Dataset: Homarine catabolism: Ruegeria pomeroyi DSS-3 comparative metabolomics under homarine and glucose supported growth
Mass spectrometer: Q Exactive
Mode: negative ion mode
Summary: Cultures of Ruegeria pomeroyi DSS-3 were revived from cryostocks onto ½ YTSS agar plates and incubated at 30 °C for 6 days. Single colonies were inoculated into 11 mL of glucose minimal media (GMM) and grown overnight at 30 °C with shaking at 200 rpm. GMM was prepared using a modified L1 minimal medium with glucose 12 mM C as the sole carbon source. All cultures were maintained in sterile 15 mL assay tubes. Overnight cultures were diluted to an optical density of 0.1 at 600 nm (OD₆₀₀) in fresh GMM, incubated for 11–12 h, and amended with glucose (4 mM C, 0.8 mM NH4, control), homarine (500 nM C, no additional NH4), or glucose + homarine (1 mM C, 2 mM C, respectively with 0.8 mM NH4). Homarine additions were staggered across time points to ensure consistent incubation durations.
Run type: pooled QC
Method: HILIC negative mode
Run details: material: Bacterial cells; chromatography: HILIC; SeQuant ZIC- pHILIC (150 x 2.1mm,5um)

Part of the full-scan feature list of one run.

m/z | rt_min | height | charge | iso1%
226.018 | 11.98 | 8.5e4 | - | -
187.062 | 11.98 | 8.0e4 | - | -
90.008 | 11.98 | 6.5e4 | - | -
160.051 | 11.98 | 6.5e4 | - | -
185.082 | 11.98 | 6.1e4 | - | -
202.073 | 11.98 | 5.4e4 | - | -
119.024 | 11.98 | 5.1e4 | - | -
146.071 | 11.98 | 5.1e4 | - | -
184.062 | 11.98 | 4.9e4 | - | -
228.088 | 11.98 | 4.9e4 | - | -
119.060 | 11.98 | 3.7e4 | - | -
135.030 | 11.98 | 3.7e4 | - | -
82.048 | 11.98 | 3.5e4 | - | -
191.056 | 11.98 | 3.4e4 | - | -
116.034 | 12.00 | 5.7e4 | - | -
61.036 | 12.01 | 6.8e4 | - | -
78.958 | 12.01 | 4.4e4 | - | -
344.998 | 12.03 | 8.8e4 | - | -
110.984 | 12.05 | 5.8e4 | - | -
160.061 | 12.05 | 4.4e4 | - | -
98.060 | 12.05 | 4.1e4 | - | -
112.014 | 12.06 | 3.4e4 | - | -
174.954 | 12.11 | 1.7e5 | - | -
142.050 | 12.13 | 2.1e5 | - | -
214.081 | 12.13 | 1.1e5 | - | -
154.011 | 12.13 | 9.6e4 | - | -
208.934 | 12.13 | 6.7e4 | - | -
172.009 | 12.13 | 6.3e4 | - | -
95.975 | 12.13 | 5.4e4 | - | -
140.045 | 12.13 | 3.3e4 | - | -
88.039 | 12.14 | 1.6e5 | - | -
155.946 | 12.14 | 8.9e4 | - | -
78.918 | 12.14 | 4.8e4 | - | -
473.283 | 12.14 | 4.1e4 | - | -
171.102 | 12.14 | 3.7e4 | - | -
134.959 | 12.16 | 8.8e4 | - | -
292.891 | 12.16 | 5.3e4 | - | -
212.002 | 12.16 | 4.5e4 | - | -
210.931 | 12.16 | 4.4e4 | - | -
61.005 | 12.18 | 4.3e4 | - | -
146.024 | 12.18 | 3.7e4 | - | -
61.005 | 12.18 | 3.5e4 | - | -
173.957 | 12.19 | 2.5e5 | 1 | 19
116.927 | 12.19 | 1.2e5 | - | -
232.924 | 12.21 | 2.0e5 | - | -
235.953 | 12.21 | 7.0e4 | - | -
115.006 | 12.21 | 6.5e4 | - | -
310.902 | 12.21 | 6.3e4 | - | -
313.931 | 12.21 | 3.9e4 | - | -
134.864 | 12.21 | 3.9e4 | - | -
210.078 | 12.23 | 4.6e4 | - | -
108.038 | 12.23 | 3.6e4 | - | -
164.046 | 12.23 | 3.5e4 | - | -
84.989 | 12.23 | 3.3e4 | - | -
101.034 | 12.24 | 3.3e4 | - | -
174.040 | 12.26 | 1.2e5 | - | -
212.937 | 12.26 | 4.5e4 | - | -
128.009 | 12.26 | 3.7e4 | - | -
78.966 | 12.28 | 7.1e4 | - | -
296.086 | 12.28 | 4.0e4 | - | -
226.018 | 12.28 | 3.4e4 | - | -
171.006 | 12.30 | 8.9e4 | - | -
68.994 | 12.30 | 4.0e4 | - | -
144.974 | 12.30 | 3.5e4 | - | -
274.104 | 12.31 | 3.4e5 | 1 | 11
194.939 | 12.31 | 6.7e4 | - | -
157.011 | 12.31 | 4.0e4 | - | -
61.027 | 12.33 | 4.1e4 | - | -
203.067 | 12.34 | 4.4e4 | - | -
156.939 | 12.38 | 3.4e4 | - | -
100.945 | 12.40 | 8.0e4 | - | -
190.974 | 12.40 | 3.4e4 | - | -
77.053 | 12.41 | 2.9e5 | - | -
102.026 | 12.41 | 6.8e4 | - | -
99.007 | 12.41 | 4.4e4 | - | -
65.013 | 12.43 | 2.5e5 | - | -
120.055 | 12.43 | 1.9e5 | - | -
110.035 | 12.43 | 1.7e5 | - | -
186.078 | 12.43 | 1.4e5 | - | -
107.043 | 12.43 | 1.4e5 | - | -
107.024 | 12.43 | 1.3e5 | - | -
120.037 | 12.43 | 8.5e4 | - | -
133.040 | 12.43 | 6.7e4 | - | -
69.008 | 12.43 | 4.6e4 | - | -
161.082 | 12.45 | 5.4e4 | - | -
123.019 | 12.45 | 4.2e4 | - | -
323.029 | 12.45 | 3.3e4 | - | -
177.040 | 12.46 | 4.6e4 | - | -
252.930 | 12.46 | 4.6e4 | - | -
192.997 | 12.46 | 4.5e4 | - | -
214.933 | 12.46 | 3.9e4 | - | -
283.637 | 12.46 | 3.4e4 | - | -
95.979 | 12.48 | 3.6e5 | - | -
73.028 | 12.48 | 2.0e5 | - | -
198.955 | 12.48 | 4.4e4 | - | -
133.984 | 12.48 | 4.3e4 | - | -
210.995 | 12.48 | 3.8e4 | - | -
137.035 | 12.50 | 7.8e4 | - | -
200.057 | 12.50 | 4.3e4 | - | -
200.094 | 12.50 | 4.1e4 | - | -
61.015 | 12.50 | 3.6e4 | - | -
136.990 | 12.51 | 3.7e5 | - | -
214.080 | 12.51 | 9.3e4 | - | -
117.091 | 12.51 | 5.7e4 | - | -
108.038 | 12.51 | 4.5e4 | - | -
66.008 | 12.53 | 1.3e5 | - | -
97.039 | 12.53 | 9.0e4 | - | -
216.088 | 12.53 | 7.1e4 | - | -
67.029 | 12.53 | 6.0e4 | - | -
152.046 | 12.53 | 6.0e4 | - | -
227.137 | 12.53 | 4.2e4 | - | -
104.024 | 12.53 | 3.6e4 | - | -
170.009 | 12.53 | 3.5e4 | - | -
72.992 | 12.53 | 3.4e4 | - | -
133.051 | 12.55 | 2.1e5 | - | -
136.051 | 12.55 | 2.0e5 | - | -
150.066 | 12.55 | 2.0e5 | - | -
131.035 | 12.55 | 2.0e5 | - | -
159.067 | 12.55 | 1.5e5 | - | -
147.067 | 12.55 | 1.1e5 | - | -
189.077 | 12.55 | 1.1e5 | - | -
172.062 | 12.55 | 9.8e4 | - | -
146.071 | 12.55 | 9.0e4 | - | -
173.082 | 12.55 | 7.9e4 | - | -
125.034 | 12.55 | 7.5e4 | - | -
135.055 | 12.55 | 6.0e4 | - | -
184.062 | 12.55 | 5.4e4 | - | -
201.077 | 12.55 | 5.2e4 | - | -
199.170 | 12.55 | 5.0e4 | - | -
119.060 | 12.55 | 4.8e4 | - | -
165.077 | 12.55 | 4.4e4 | - | -
150.030 | 12.55 | 4.2e4 | - | -
191.093 | 12.55 | 4.1e4 | - | -
164.046 | 12.55 | 3.9e4 | - | -
205.073 | 12.55 | 3.8e4 | - | -
167.996 | 12.56 | 5.1e4 | - | -
233.077 | 12.58 | 4.3e4 | - | -
61.027 | 12.58 | 4.0e4 | - | -
163.024 | 12.58 | 3.8e4 | - | -
194.905 | 12.59 | 7.3e4 | - | -
184.993 | 12.59 | 4.6e4 | - | -
164.082 | 12.59 | 4.0e4 | - | -
134.046 | 12.61 | 5.1e4 | - | -
239.140 | 12.61 | 5.0e4 | - | -
195.029 | 12.61 | 4.5e4 | - | -
224.986 | 12.61 | 4.4e4 | - | -
84.989 | 12.61 | 4.2e4 | - | -
148.051 | 12.63 | 3.0e5 | - | -
120.056 | 12.63 | 2.8e5 | - | -
92.024 | 12.63 | 2.7e5 | - | -
275.125 | 12.63 | 2.7e5 | 1 | 10
171.067 | 12.63 | 2.6e5 | - | -
130.040 | 12.63 | 2.5e5 | - | -
157.051 | 12.63 | 2.2e5 | - | -
134.035 | 12.63 | 2.1e5 | - | -
122.035 | 12.63 | 2.1e5 | - | -
118.040 | 12.63 | 2.0e5 | - | -
175.062 | 12.63 | 1.5e5 | - | -
90.009 | 12.63 | 1.4e5 | - | -
162.066 | 12.63 | 1.4e5 | - | -
93.008 | 12.63 | 1.2e5 | - | -
198.078 | 12.63 | 1.1e5 | - | -
149.046 | 12.63 | 1.1e5 | - | -
121.040 | 12.63 | 1.0e5 | - | -
187.062 | 12.63 | 8.8e4 | - | -
61.036 | 12.63 | 8.6e4 | - | -
146.035 | 12.63 | 8.5e4 | - | -
225.089 | 12.63 | 8.4e4 | - | -
116.024 | 12.63 | 7.5e4 | - | -
228.089 | 12.63 | 7.5e4 | - | -
202.073 | 12.63 | 7.4e4 | - | -
190.073 | 12.63 | 7.1e4 | - | -
173.046 | 12.63 | 7.0e4 | - | -
108.055 | 12.63 | 6.5e4 | - | -
166.995 | 12.63 | 6.0e4 | - | -
133.059 | 12.63 | 5.8e4 | - | -
183.067 | 12.63 | 5.8e4 | - | -
204.089 | 12.63 | 5.4e4 | - | -
94.029 | 12.63 | 5.1e4 | - | -
156.056 | 12.63 | 4.8e4 | - | -
227.134 | 12.63 | 4.6e4 | - | -
140.045 | 12.63 | 4.6e4 | - | -
139.050 | 12.63 | 4.2e4 | - | -
123.019 | 12.63 | 4.0e4 | - | -
110.024 | 12.63 | 3.6e4 | - | -
499.170 | 12.64 | 7.8e4 | - | -
61.026 | 12.66 | 5.2e4 | - | -
107.037 | 12.66 | 3.6e4 | - | -
150.937 | 12.66 | 3.3e4 | - | -
227.201 | 12.68 | 4.6e4 | - | -
351.142 | 12.68 | 4.3e4 | - | -
84.019 | 12.68 | 3.6e4 | - | -
375.119 | 12.69 | 1.6e5 | - | -
415.111 | 12.69 | 8.8e4 | - | -
399.155 | 12.69 | 5.1e4 | - | -
375.131 | 12.71 | 1.6e5 | - | -
355.153 | 12.71 | 8.0e4 | - | -
61.016 | 12.71 | 5.5e4 | - | -
69.008 | 12.71 | 5.2e4 | - | -
161.008 | 12.71 | 4.7e4 | - | -
127.050 | 12.71 | 4.2e4 | - | -
416.145 | 12.73 | 1.7e5 | - | -
76.990 | 12.73 | 1.2e5 | - | -
389.126 | 12.73 | 7.2e4 | - | -
102.987 | 12.73 | 5.6e4 | - | -
481.082 | 12.73 | 3.9e4 | - | -
68.994 | 12.73 | 3.7e4 | - | -
112.039 | 12.73 | 3.6e4 | - | -
61.006 | 12.73 | 3.3e4 | - | -
473.282 | 12.74 | 4.1e4 | - | -
61.009 | 12.74 | 3.5e4 | - | -
134.071 | 12.78 | 5.1e4 | - | -
98.035 | 12.78 | 4.5e4 | - | -
185.082 | 12.78 | 4.3e4 | - | -
89.013 | 12.78 | 3.8e4 | - | -
116.958 | 12.81 | 3.7e4 | - | -
122.035 | 12.82 | 1.2e5 | - | -
108.038 | 12.84 | 3.5e4 | - | -
132.983 | 12.87 | 1.7e5 | - | -
115.006 | 12.87 | 3.4e4 | - | -
103.002 | 12.89 | 2.2e5 | - | -
190.974 | 12.89 | 5.9e4 | - | -
227.129 | 12.92 | 3.7e4 | - | -
128.009 | 12.92 | 3.4e4 | - | -
175.024 | 12.94 | 4.8e4 | - | -
92.049 | 12.95 | 7.0e4 | - | -
94.028 | 12.95 | 5.4e4 | - | -
133.059 | 12.95 | 4.4e4 | - | -
322.044 | 12.95 | 3.8e4 | - | -
115.005 | 12.95 | 3.6e4 | - | -
426.022 | 12.95 | 3.3e4 | - | -
71.013 | 12.98 | 6.1e4 | - | -
61.004 | 12.98 | 5.6e4 | - | -
144.974 | 12.98 | 3.8e4 | - | -
156.939 | 12.98 | 3.6e4 | - | -
115.002 | 13.00 | 3.4e5 | - | -
121.028 | 13.00 | 1.9e5 | - | -
259.022 | 13.00 | 5.2e4 | - | -
146.024 | 13.00 | 3.5e4 | - | -
116.958 | 13.00 | 3.3e4 | - | -
181.013 | 13.02 | 5.9e4 | - | -
61.004 | 13.02 | 3.4e4 | - | -
78.918 | 13.04 | 3.9e4 | - | -
67.029 | 13.04 | 3.6e4 | - | -
89.023 | 13.05 | 9.1e4 | - | -
171.102 | 13.05 | 3.5e4 | - | -
105.935 | 13.07 | 5.3e4 | - | -
238.948 | 13.08 | 6.7e4 | - | -
198.955 | 13.10 | 6.1e4 | - | -
214.933 | 13.10 | 5.8e4 | - | -
95.979 | 13.13 | 3.1e5 | - | -
482.102 | 13.13 | 1.1e5 | - | -
100.984 | 13.17 | 1.2e5 | - | -
214.081 | 13.18 | 7.9e4 | - | -
162.959 | 13.20 | 5.4e4 | - | -
61.014 | 13.20 | 4.5e4 | - | -
69.008 | 13.20 | 4.4e4 | - | -
187.062 | 13.20 | 4.3e4 | - | -
61.020 | 13.20 | 3.5e4 | - | -
152.985 | 13.22 | 2.0e5 | - | -
246.930 | 13.22 | 7.6e4 | - | -
173.977 | 13.22 | 3.4e4 | - | -
61.026 | 13.22 | 3.3e4 | - | -
140.964 | 13.23 | 1.9e5 | - | -
142.962 | 13.23 | 3.4e4 | - | -
289.033 | 13.27 | 6.0e4 | - | -
116.927 | 13.28 | 1.5e5 | - | -
135.055 | 13.30 | 3.5e4 | - | -
222.915 | 13.31 | 4.6e4 | - | -
256.947 | 13.33 | 4.7e4 | - | -
95.975 | 13.33 | 3.7e4 | - | -
87.044 | 13.35 | 1.3e5 | - | -
156.942 | 13.35 | 1.1e5 | - | -
133.984 | 13.35 | 6.7e4 | - | -
148.961 | 13.36 | 1.3e5 | - | -
221.154 | 13.36 | 4.5e4 | - | -
166.956 | 13.38 | 5.7e4 | - | -
61.004 | 13.40 | 4.5e4 | - | -
322.918 | 13.40 | 3.5e4 | - | -
280.905 | 13.41 | 6.5e4 | - | -
61.005 | 13.41 | 4.3e4 | - | -
172.976 | 13.43 | 1.1e5 | - | -
82.960 | 13.43 | 3.4e4 | - | -
123.019 | 13.44 | 3.3e4 | - | -
338.895 | 13.46 | 4.2e4 | - | -
227.124 | 13.46 | 3.7e4 | - | -
188.954 | 13.48 | 4.5e4 | - | -
61.016 | 13.51 | 5.2e4 | - | -
272.924 | 13.51 | 4.4e4 | - | -
180.957 | 13.52 | 1.7e5 | - | -
76.990 | 13.54 | 1.3e5 | - | -
206.952 | 13.54 | 6.7e4 | - | -
227.201 | 13.54 | 3.9e4 | - | -
84.989 | 13.54 | 3.7e4 | - | -
201.077 | 13.56 | 4.4e4 | - | -
78.918 | 13.56 | 4.0e4 | - | -
200.094 | 13.56 | 3.5e4 | - | -
101.059 | 13.57 | 1.4e5 | - | -
61.036 | 13.59 | 6.7e4 | - | -
133.984 | 13.60 | 5.8e4 | - | -
115.006 | 13.60 | 4.4e4 | - | -
264.928 | 13.60 | 3.5e4 | - | -
132.983 | 13.62 | 2.1e5 | - | -
134.981 | 13.62 | 6.9e4 | - | -
71.012 | 13.62 | 3.7e4 | - | -
367.036 | 13.64 | 3.1e5 | 1 | 14
95.979 | 13.64 | 2.7e5 | - | -
183.014 | 13.64 | 3.4e4 | - | -
122.035 | 13.65 | 1.3e5 | - | -
185.082 | 13.65 | 3.7e4 | - | -
259.022 | 13.73 | 2.2e5 | - | -
275.089 | 13.75 | 5.6e4 | - | -
92.024 | 13.76 | 2.0e5 | - | -
90.008 | 13.76 | 8.9e4 | - | -
255.100 | 13.76 | 3.6e4 | - | -
200.986 | 13.78 | 7.1e4 | - | -
227.120 | 13.78 | 3.5e4 | - | -
100.003 | 13.78 | 3.3e4 | - | -
171.990 | 13.79 | 3.6e5 | - | -
75.993 | 13.79 | 1.0e5 | - | -
89.013 | 13.79 | 5.9e4 | - | -
135.030 | 13.79 | 5.8e4 | - | -
61.017 | 13.79 | 5.7e4 | - | -
120.019 | 13.79 | 5.0e4 | - | -
179.057 | 13.79 | 4.3e4 | - | -
104.024 | 13.79 | 4.2e4 | - | -
196.062 | 13.79 | 4.0e4 | - | -
162.030 | 13.79 | 4.0e4 | - | -
200.094 | 13.79 | 3.9e4 | - | -
92.032 | 13.79 | 3.7e4 | - | -
199.062 | 13.81 | 3.9e4 | - | -
87.044 | 13.84 | 1.2e5 | - | -
164.082 | 13.84 | 4.8e4 | - | -
176.082 | 13.84 | 3.7e4 | - | -
134.035 | 13.86 | 2.1e5 | - | -
178.061 | 13.86 | 4.2e4 | - | -
193.072 | 13.86 | 3.8e4 | - | -
188.057 | 13.86 | 3.8e4 | - | -
203.093 | 13.87 | 4.8e4 | - | -
174.066 | 13.87 | 4.7e4 | - | -
94.003 | 13.87 | 4.0e4 | - | -
243.100 | 13.87 | 3.7e4 | - | -
115.014 | 13.87 | 3.5e4 | - | -
169.051 | 13.87 | 3.3e4 | - | -
158.071 | 13.87 | 3.3e4 | - | -
105.045 | 13.89 | 2.2e5 | - | -
108.055 | 13.89 | 5.8e4 | - | -
121.051 | 13.90 | 2.1e5 | - | -
228.089 | 13.90 | 4.3e4 | - | -
183.067 | 13.90 | 3.8e4 | - | -
144.974 | 13.90 | 3.5e4 | - | -
176.046 | 13.90 | 3.4e4 | - | -
140.964 | 13.92 | 1.6e5 | - | -
122.966 | 13.92 | 4.5e4 | - | -
206.162 | 13.92 | 4.0e4 | - | -
98.035 | 13.95 | 3.7e4 | - | -
136.939 | 13.97 | 8.9e4 | - | -
338.066 | 13.97 | 4.4e4 | - | -
157.011 | 13.98 | 3.4e4 | - | -
127.050 | 14.00 | 4.9e4 | - | -
151.050 | 14.01 | 4.2e4 | - | -
151.062 | 14.01 | 3.9e4 | - | -
116.958 | 14.01 | 3.4e4 | - | -
168.963 | 14.03 | 9.3e4 | - | -
176.932 | 14.05 | 6.9e4 | - | -
242.904 | 14.05 | 3.9e4 | - | -
158.934 | 14.06 | 4.1e4 | - | -
61.027 | 14.08 | 4.4e4 | - | -
235.953 | 14.08 | 4.1e4 | - | -
203.056 | 14.09 | 5.2e4 | - | -
270.925 | 14.11 | 2.7e5 | - | -
252.914 | 14.11 | 2.3e5 | - | -
116.927 | 14.11 | 1.1e5 | - | -
149.008 | 14.11 | 8.4e4 | - | -
238.879 | 14.11 | 7.3e4 | - | -
61.026 | 14.11 | 5.0e4 | - | -
98.948 | 14.12 | 1.5e5 | - | -
189.087 | 14.12 | 6.4e4 | - | -
100.039 | 14.14 | 7.7e4 | - | -
232.874 | 14.14 | 6.7e4 | - | -
336.846 | 14.14 | 6.4e4 | - | -
82.040 | 14.15 | 3.7e5 | - | -
121.051 | 14.15 | 3.5e5 | - | -
171.067 | 14.15 | 3.5e5 | - | -
122.035 | 14.15 | 3.5e5 | - | -
110.035 | 14.15 | 2.9e5 | - | -
133.051 | 14.15 | 2.8e5 | - | -
147.067 | 14.15 | 2.4e5 | - | -
138.066 | 14.15 | 2.4e5 | - | -
157.051 | 14.15 | 2.4e5 | - | -
98.023 | 14.15 | 2.3e5 | - | -
162.066 | 14.15 | 2.2e5 | - | -
93.008 | 14.15 | 1.8e5 | - | -
146.071 | 14.15 | 1.7e5 | - | -
125.034 | 14.15 | 1.7e5 | - | -
90.008 | 14.15 | 1.6e5 | - | -
173.082 | 14.15 | 1.6e5 | - | -
97.039 | 14.15 | 1.6e5 | - | -
137.035 | 14.15 | 1.5e5 | - | -
189.077 | 14.15 | 1.5e5 | - | -
